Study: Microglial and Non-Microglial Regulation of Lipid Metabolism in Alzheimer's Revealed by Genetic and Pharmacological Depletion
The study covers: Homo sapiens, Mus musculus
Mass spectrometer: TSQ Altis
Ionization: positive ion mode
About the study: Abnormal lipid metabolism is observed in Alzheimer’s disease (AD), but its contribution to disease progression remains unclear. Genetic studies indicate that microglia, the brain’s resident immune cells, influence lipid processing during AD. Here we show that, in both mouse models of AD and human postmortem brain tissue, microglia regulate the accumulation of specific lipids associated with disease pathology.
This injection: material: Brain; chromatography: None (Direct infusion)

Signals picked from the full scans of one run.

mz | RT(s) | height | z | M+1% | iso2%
887.4 | 335 | 2.8e5 | - | - | -
618.7 | 336 | 2.5e5 | - | - | -
620.0 | 336 | 2.5e5 | - | - | -
986.5 | 336 | 2.4e5 | - | - | -
990.8 | 336 | 2.0e5 | - | - | -
640.8 | 337 | 2.9e5 | - | - | -
639.8 | 337 | 2.7e5 | - | - | -
623.2 | 337 | 2.6e5 | - | - | -
715.4 | 337 | 2.4e5 | - | - | -
705.8 | 337 | 2.4e5 | - | - | -
686.1 | 337 | 2.2e5 | - | - | -
677.7 | 337 | 2.2e5 | - | - | -
966.8 | 337 | 2.2e5 | - | - | -
925.9 | 337 | 1.9e5 | - | - | -
951.0 | 337 | 1.7e5 | - | - | -
671.9 | 337 | 1.6e5 | - | - | -
708.1 | 338 | 3.1e5 | 1 | 71 | -
602.2 | 338 | 2.8e5 | - | - | -
648.0 | 338 | 2.4e5 | - | - | -
959.5 | 338 | 2.3e5 | - | - | -
992.3 | 338 | 2.2e5 | - | - | -
926.3 | 338 | 2.1e5 | - | - | -
661.1 | 338 | 2.0e5 | - | - | -
893.9 | 338 | 1.6e5 | - | - | -
857.8 | 339 | 2.7e5 | - | - | -
645.6 | 339 | 2.7e5 | - | - | -
898.7 | 339 | 2.6e5 | - | - | -
967.5 | 339 | 2.3e5 | - | - | -
867.2 | 339 | 2.2e5 | - | - | -
688.0 | 339 | 2.0e5 | - | - | -
886.0 | 339 | 1.6e5 | - | - | -
952.0 | 339 | 2.8e5 | - | - | -
871.3 | 339 | 2.7e5 | - | - | -
657.5 | 339 | 2.6e5 | - | - | -
749.0 | 339 | 2.5e5 | - | - | -
929.1 | 339 | 2.2e5 | - | - | -
611.6 | 339 | 2.2e5 | - | - | -
963.1 | 339 | 1.9e5 | - | - | -
626.7 | 340 | 2.4e5 | - | - | -
717.6 | 340 | 2.2e5 | - | - | -
676.8 | 340 | 1.9e5 | - | - | -
971.9 | 340 | 1.9e5 | - | - | -
746.0 | 341 | 2.9e5 | - | - | -
632.2 | 341 | 2.8e5 | - | - | -
927.6 | 341 | 2.8e5 | - | - | -
997.7 | 341 | 2.4e5 | 1 | 89 | -
975.1 | 341 | 1.7e5 | - | - | -
944.1 | 341 | 1.6e5 | - | - | -
621.0 | 342 | 2.8e5 | - | - | -
984.7 | 342 | 2.5e5 | - | - | -
916.8 | 342 | 2.4e5 | - | - | -
634.5 | 342 | 2.4e5 | - | - | -
659.3 | 342 | 2.0e5 | - | - | -
957.0 | 342 | 2.0e5 | - | - | -
619.0 | 342 | 1.9e5 | - | - | -
860.0 | 342 | 1.2e5 | - | - | -
686.7 | 343 | 3.0e5 | - | - | -
642.5 | 343 | 2.9e5 | - | - | -
890.1 | 343 | 2.5e5 | - | - | -
981.7 | 343 | 2.0e5 | - | - | -
953.2 | 343 | 1.7e5 | - | - | -
662.1 | 343 | 3.1e5 | - | - | -
731.1 | 343 | 2.8e5 | - | - | -
623.7 | 343 | 2.1e5 | - | - | -
705.4 | 344 | 3.1e5 | - | - | -
933.2 | 344 | 3.0e5 | - | - | -
698.9 | 344 | 2.8e5 | - | - | -
914.2 | 344 | 2.5e5 | - | - | -
709.4 | 345 | 3.1e5 | - | - | -
641.2 | 345 | 2.9e5 | - | - | -
974.6 | 345 | 2.8e5 | - | - | -
749.9 | 346 | 3.0e5 | - | - | -
980.5 | 346 | 2.4e5 | - | - | -
887.1 | 346 | 2.3e5 | - | - | -
870.0 | 346 | 2.0e5 | - | - | -
909.9 | 346 | 1.6e5 | - | - | -
956.5 | 347 | 3.0e5 | - | - | -
875.6 | 347 | 2.7e5 | - | - | -
920.5 | 347 | 2.6e5 | - | - | -
976.7 | 347 | 2.5e5 | - | - | -
624.3 | 347 | 2.4e5 | - | - | -
655.8 | 347 | 2.3e5 | - | - | -
926.0 | 347 | 2.0e5 | - | - | -
612.9 | 348 | 2.7e5 | - | - | -
658.2 | 348 | 2.5e5 | - | - | -
981.4 | 348 | 2.5e5 | - | - | -
998.5 | 348 | 2.4e5 | - | - | -
987.7 | 348 | 2.2e5 | - | - | -
718.9 | 348 | 2.2e5 | - | - | -
995.3 | 348 | 2.2e5 | - | - | -
966.3 | 348 | 2.1e5 | - | - | -
674.0 | 348 | 2.1e5 | - | - | -
745.6 | 349 | 3.1e5 | - | - | -
915.2 | 349 | 3.0e5 | - | - | -
955.2 | 349 | 2.1e5 | - | - | -
884.1 | 349 | 2.1e5 | - | - | -
972.9 | 349 | 2.1e5 | - | - | -
647.5 | 350 | 3.0e5 | - | - | -
602.4 | 350 | 2.7e5 | - | - | -
911.9 | 350 | 2.6e5 | - | - | -
